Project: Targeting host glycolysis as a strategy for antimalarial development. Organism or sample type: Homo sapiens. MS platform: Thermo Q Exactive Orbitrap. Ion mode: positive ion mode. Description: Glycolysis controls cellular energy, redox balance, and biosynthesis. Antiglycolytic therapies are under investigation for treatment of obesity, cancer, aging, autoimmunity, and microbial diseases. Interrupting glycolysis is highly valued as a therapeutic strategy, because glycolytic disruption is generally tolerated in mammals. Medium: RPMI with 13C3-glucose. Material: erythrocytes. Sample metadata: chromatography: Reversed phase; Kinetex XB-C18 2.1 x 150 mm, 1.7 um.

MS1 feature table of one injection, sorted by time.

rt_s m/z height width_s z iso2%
126 241.216 8.5e4 10 - -
126 128.019 8.1e4 7 - -
126 120.024 1.3e5 20 - -
126 154.061 1.0e5 18 - -
127 116.967 1.7e5 24 - -
127 155.974 1.5e5 20 - -
127 145.104 1.0e5 29 - -
127 147.076 9.2e4 32 - -
127 124.087 8.6e4 28 - -
127 156.077 8.2e4 8 - -
127 118.050 6.8e4 8 - -
127 218.984 6.7e4 6 - -
127 163.050 6.3e4 13 - -
127 158.118 6.0e4 3 - -
127 98.962 5.8e4 8 - -
128 99.532 1.8e5 6 - -
128 125.961 1.5e5 25 - -
128 117.006 7.0e4 7 - -
128 158.003 9.0e4 17 - -
128 239.089 5.4e4 5 - -
129 140.996 8.3e4 13 - -
130 327.008 7.2e4 15 - -
130 140.951 1.3e5 28 - -
130 121.966 1.1e5 13 - -
130 126.972 7.4e4 26 - -
130 151.087 7.3e4 6 - -
131 163.940 1.2e5 15 - -
131 261.110 1.1e5 27 - -
131 266.233 1.0e5 14 - -
131 150.014 9.7e4 17 - -
131 90.948 9.5e4 11 - -
131 195.138 8.3e4 5 - -
131 221.154 7.7e4 7 - -
131 225.185 7.3e4 4 - -
131 223.169 7.0e4 8 - -
131 392.287 6.9e4 18 - -
132 173.078 1.9e5 26 - -
132 162.968 1.7e5 18 - -
132 215.125 1.2e5 13 - -
132 193.930 1.0e5 9 - -
132 120.981 9.7e4 16 - -
132 161.012 8.2e4 16 - -
132 153.139 8.0e4 6 - -
132 143.118 7.5e4 29 - -
132 188.128 7.0e4 10 - -
132 121.069 8.3e4 3 - -
133 126.103 1.0e5 18 - -
133 148.116 7.8e4 30 - -
133 181.097 7.6e4 6 - -
133 79.003 1.7e5 18 - -
133 158.118 6.3e4 4 - -
133 170.081 6.1e4 10 - -
134 83.022 8.4e4 12 - -
134 152.128 7.5e4 9 - -
135 79.041 1.6e5 10 - -
135 112.018 1.3e5 4 - -
135 79.036 1.3e5 5 - -
135 255.232 7.1e4 20 - -
135 192.138 5.4e4 7 - -
135 178.058 4.7e4 5 - -
135 79.003 2.0e5 8 - -
135 129.055 9.3e4 18 - -
135 193.143 7.3e4 10 - -
135 131.086 5.7e4 15 - -
136 262.165 7.3e4 8 - -
137 304.248 6.1e4 4 - -
137 326.056 1.4e5 13 - -
137 233.113 1.2e5 5 - -
137 145.104 9.5e4 12 - -
137 71.086 6.9e4 12 - -
137 133.927 6.2e4 8 - -
138 148.097 7.0e4 10 - -
138 174.953 6.7e4 28 - -
138 147.055 6.1e4 4 - -
138 91.058 5.9e4 4 - -
139 137.002 8.9e4 6 - -
139 651.108 8.1e4 13 - -
139 97.077 5.8e4 6 - -
139 154.050 5.7e4 3 - -
140 81.020 1.4e5 10 - -
140 419.315 8.7e4 10 - -
140 161.060 5.8e4 6 - -
140 108.045 4.8e4 4 - -
141 129.055 9.2e4 10 - -
141 133.930 7.2e4 10 - -
141 152.939 4.9e4 3 - -
142 169.159 5.9e4 6 - -
142 151.061 5.6e4 8 - -
142 175.112 6.2e4 11 - -
142 143.959 5.7e4 5 - -
143 615.155 1.1e5 23 - -
143 193.930 6.3e4 8 - -
144 183.113 7.2e4 9 - -
146 219.196 6.4e4 10 - -
146 349.054 4.9e4 6 - -
146 68.128 4.4e4 6 - -
147 635.140 1.4e5 21 - -
147 183.077 6.7e4 5 - -
147 91.058 6.2e4 6 - -
147 71.061 6.2e4 17 - -
